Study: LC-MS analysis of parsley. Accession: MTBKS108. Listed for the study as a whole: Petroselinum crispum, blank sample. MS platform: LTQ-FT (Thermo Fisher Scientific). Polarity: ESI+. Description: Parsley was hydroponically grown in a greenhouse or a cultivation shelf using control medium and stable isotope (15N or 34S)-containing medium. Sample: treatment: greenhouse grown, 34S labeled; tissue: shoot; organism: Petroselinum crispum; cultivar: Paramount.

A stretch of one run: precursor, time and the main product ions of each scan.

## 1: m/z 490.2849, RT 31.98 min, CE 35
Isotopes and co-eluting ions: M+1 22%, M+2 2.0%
283.1315;100

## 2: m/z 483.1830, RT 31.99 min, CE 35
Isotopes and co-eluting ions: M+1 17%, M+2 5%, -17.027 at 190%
203.9900;6
246.0255;5
262.2081;16
263.1296;23
280.1976;100
320.6577;10
321.2661;35
407.9678;8
464.2527;8
465.0580;26

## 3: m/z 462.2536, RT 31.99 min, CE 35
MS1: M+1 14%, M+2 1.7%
283.1506;56
284.1644;100
445.5113;6

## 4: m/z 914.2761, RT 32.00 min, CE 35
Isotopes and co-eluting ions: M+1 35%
463.1887;49
751.6583;100
752.6852;54
768.3995;37
896.2382;42

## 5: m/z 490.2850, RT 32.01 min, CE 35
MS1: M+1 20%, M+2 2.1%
177.0796;3
283.1347;100

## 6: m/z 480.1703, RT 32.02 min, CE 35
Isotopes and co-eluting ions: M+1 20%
248.9941;23
268.9352;17
318.1388;86
350.9790;26
360.8032;18
426.7972;30
444.4494;100
445.1303;18
461.3750;21
462.1805;69

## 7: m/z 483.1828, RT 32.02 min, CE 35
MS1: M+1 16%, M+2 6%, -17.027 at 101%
221.1296;4
246.0618;5
262.0407;12
263.0050;21
280.0717;100
321.2329;48
422.1173;5
464.1736;12
465.0466;9
474.0736;7

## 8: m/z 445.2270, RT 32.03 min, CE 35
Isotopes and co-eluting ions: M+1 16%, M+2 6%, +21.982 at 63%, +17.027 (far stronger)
246.1322;19
272.1152;28
281.0342;16
283.0076;27
298.0775;25
335.1904;16
347.0665;25
409.0282;26
427.0729;100
428.3004;71

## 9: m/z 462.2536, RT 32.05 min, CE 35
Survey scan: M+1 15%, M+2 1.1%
283.1528;62
284.1749;100
446.0023;7

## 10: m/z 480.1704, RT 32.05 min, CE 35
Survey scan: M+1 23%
180.9011;22
317.6784;37
318.3190;100
350.8959;26
359.9758;16
361.1228;16
416.1374;18
421.2924;14
462.0819;45
471.0064;17

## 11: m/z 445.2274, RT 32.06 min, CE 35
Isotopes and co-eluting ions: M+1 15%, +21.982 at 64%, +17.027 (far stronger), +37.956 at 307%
283.3140;29
287.2057;22
316.1711;62
327.0335;22
333.2515;27
335.1408;26
341.0245;31
370.0399;46
402.4897;30
427.2483;100

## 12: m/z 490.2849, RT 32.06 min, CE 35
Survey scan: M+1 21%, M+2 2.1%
177.0369;3
283.0942;79
284.1452;100

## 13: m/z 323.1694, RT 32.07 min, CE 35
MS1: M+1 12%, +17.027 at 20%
149.0199;22
162.9536;30
262.8246;23
277.1614;10
279.0744;15
287.2990;9
295.0372;11
305.0669;100
306.0855;14
307.2870;8

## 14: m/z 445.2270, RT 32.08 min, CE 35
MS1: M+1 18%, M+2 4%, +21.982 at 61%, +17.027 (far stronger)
270.9450;14
299.1083;19
313.0904;15
316.0939;83
333.0346;44
354.7054;34
388.2657;16
401.3516;32
427.1778;100
435.8164;24

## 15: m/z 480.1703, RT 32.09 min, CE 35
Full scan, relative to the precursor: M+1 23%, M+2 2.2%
180.8302;23
299.9619;26
318.1521;100
319.2308;20
377.2675;35
391.0616;18
405.3273;20
426.1601;32
444.8204;80
462.3264;49

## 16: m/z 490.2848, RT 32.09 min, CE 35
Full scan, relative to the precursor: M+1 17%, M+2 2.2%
283.1992;81
284.1154;100

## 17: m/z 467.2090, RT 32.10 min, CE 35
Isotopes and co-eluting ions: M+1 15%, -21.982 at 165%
305.1699;100
306.2065;8

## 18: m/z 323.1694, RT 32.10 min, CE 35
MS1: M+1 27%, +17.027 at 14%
149.1570;7
161.0662;7
162.9633;49
235.2197;23
263.0255;39
276.8011;7
279.2259;8
287.1335;20
295.1917;10
305.1900;100

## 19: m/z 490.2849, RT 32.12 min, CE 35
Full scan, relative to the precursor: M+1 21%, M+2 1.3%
176.9618;3
283.1585;75
284.2064;100

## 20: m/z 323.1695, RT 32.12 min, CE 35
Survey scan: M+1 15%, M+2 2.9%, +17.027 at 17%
162.9929;19
263.0221;14
277.1975;13
287.1417;18
291.1679;10
295.2487;15
305.1782;100
313.7252;13
314.6636;11
321.1122;13

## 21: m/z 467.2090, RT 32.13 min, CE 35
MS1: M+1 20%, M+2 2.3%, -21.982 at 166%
305.1659;100
306.1598;7

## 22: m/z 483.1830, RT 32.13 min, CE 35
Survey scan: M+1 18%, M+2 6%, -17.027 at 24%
165.8961;12
263.2170;23
264.2850;15
280.0838;69
281.1581;100
321.1258;59
322.1762;63
395.0520;12
466.1842;48
475.5287;12

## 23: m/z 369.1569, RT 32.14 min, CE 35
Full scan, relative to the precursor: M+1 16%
189.1217;45
202.9873;25
207.1958;24
252.0029;17
267.2543;24
302.8896;15
326.1402;64
327.2304;50
332.3586;15
351.0283;100

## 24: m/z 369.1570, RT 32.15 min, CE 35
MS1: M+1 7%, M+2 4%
207.1057;30
251.9452;16
259.1172;13
283.1006;12
291.3412;13
326.3435;60
327.2908;41
340.3464;13
351.2688;100
352.1425;31

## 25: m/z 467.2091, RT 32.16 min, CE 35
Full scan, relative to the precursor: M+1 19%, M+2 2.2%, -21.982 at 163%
305.2439;100
306.3004;7

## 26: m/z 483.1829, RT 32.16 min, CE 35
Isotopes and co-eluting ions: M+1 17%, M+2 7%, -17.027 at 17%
261.9266;19
262.9494;48
280.0679;55
281.0341;98
321.2009;79
322.2184;100
457.7359;20
461.7940;28
466.1370;61
475.4257;16

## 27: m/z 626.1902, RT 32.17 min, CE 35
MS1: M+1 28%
213.0861;10
302.0638;100
464.0357;96
608.3072;7

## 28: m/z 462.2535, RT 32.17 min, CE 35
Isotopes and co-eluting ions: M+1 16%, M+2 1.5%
283.2429;58
284.0908;41
285.1546;100
446.8138;10

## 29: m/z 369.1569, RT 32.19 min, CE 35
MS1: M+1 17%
189.0421;16
207.1062;27
280.7706;14
314.8634;19
326.4025;60
327.3741;37
340.4012;56
341.3702;15
351.1825;100
352.1992;17

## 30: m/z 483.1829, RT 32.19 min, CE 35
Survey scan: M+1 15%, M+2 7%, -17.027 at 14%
200.1162;13
261.9572;12
263.1189;30
264.1255;16
280.2329;80
281.1358;100
321.1056;40
322.1279;59
363.9812;11
466.2641;44
